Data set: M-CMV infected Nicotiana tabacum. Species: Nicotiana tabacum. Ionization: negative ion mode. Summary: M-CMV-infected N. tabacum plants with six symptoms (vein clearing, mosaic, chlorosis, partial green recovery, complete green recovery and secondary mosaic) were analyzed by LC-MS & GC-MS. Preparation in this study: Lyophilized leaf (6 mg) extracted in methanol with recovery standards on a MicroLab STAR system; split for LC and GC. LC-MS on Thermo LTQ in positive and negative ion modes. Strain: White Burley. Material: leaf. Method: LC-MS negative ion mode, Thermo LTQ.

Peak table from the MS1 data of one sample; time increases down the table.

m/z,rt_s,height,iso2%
406.3,132,1.2e3,-
251.2,132,8.6e2,-
316.9,132,8.4e2,-
229.3,132,7.9e2,-
638.6,132,6.5e2,-
451.1,132,8.6e2,-
445.1,132,7.8e2,-
288.9,133,4.6e3,-
245.1,133,2.6e3,-
160.2,133,1.3e3,-
430.3,133,8.4e2,-
329.2,133,6.5e2,-
202.1,134,6.9e2,-
481.3,134,6.8e2,-
247.1,134,1.4e3,-
222.8,135,5.0e3,-
357.1,135,9.5e2,-
220.2,135,1.0e3,-
267.0,135,7.8e2,-
389.2,136,1.9e3,-
384.9,136,8.5e2,-
351.1,136,5.8e3,9
307.2,136,3.0e3,-
417.3,136,1.9e3,30
222.2,136,1.4e3,-
433.3,137,2.5e3,19
254.4,137,2.3e3,-
558.4,137,1.1e3,-
495.0,137,9.0e2,-
461.3,137,8.9e2,-
86.2,137,2.0e3,-
368.0,137,1.1e3,-
232.1,137,7.9e2,-
315.0,137,7.6e2,-
582.1,138,1.2e3,-
407.2,138,1.1e3,-
233.1,138,8.9e2,-
409.3,138,7.7e2,-
277.2,138,7.1e2,-
336.3,138,1.8e3,-
421.0,138,1.2e3,-
297.2,138,9.5e2,-
386.2,138,8.7e2,-
218.1,138,8.1e2,-
258.5,138,8.0e2,-
464.1,138,6.4e2,-
321.3,139,7.8e2,-
196.0,139,7.5e2,-
278.2,139,7.1e2,-
388.5,139,6.6e2,-
455.2,139,1.5e3,-
250.8,139,1.4e3,-
343.2,139,7.3e2,-
178.3,140,2.6e3,-
236.2,140,1.7e3,-
215.1,140,1.6e3,-
393.2,140,1.3e3,-
296.3,140,8.0e2,-
513.2,140,3.6e3,-
279.2,140,2.8e3,-
592.2,140,1.3e3,-
361.2,140,1.2e3,-
424.2,140,1.2e3,-
784.3,140,2.4e3,-
289.2,140,1.4e3,-
359.1,140,1.1e3,-
391.3,140,7.4e2,-
417.3,141,2.3e3,-
479.0,141,1.4e3,-
265.1,141,1.2e3,-
416.5,141,9.7e2,-
278.5,141,1.2e3,-
349.2,141,1.1e3,-
295.2,141,6.8e2,-
206.3,142,1.5e3,-
194.1,142,1.2e3,-
480.1,142,9.6e2,-
462.3,142,6.6e2,-
132.1,142,3.8e3,-
413.2,142,8.1e2,-
266.8,142,8.0e2,-
483.4,142,6.6e2,-
567.2,143,8.8e2,-
597.1,143,7.6e2,-
445.3,143,7.3e2,-
406.4,143,6.8e2,-
356.1,143,1.8e3,-
377.1,143,7.1e2,-
419.2,144,9.1e2,-
390.1,144,7.7e2,-
366.5,144,6.5e2,-
323.1,144,1.4e3,-
371.1,144,1.2e3,-
322.4,144,1.1e3,-
333.0,144,7.6e2,-
363.2,145,1.0e3,-
321.2,145,8.2e2,-
362.1,145,7.8e2,-
475.4,145,6.5e2,-
647.3,145,6.4e2,-
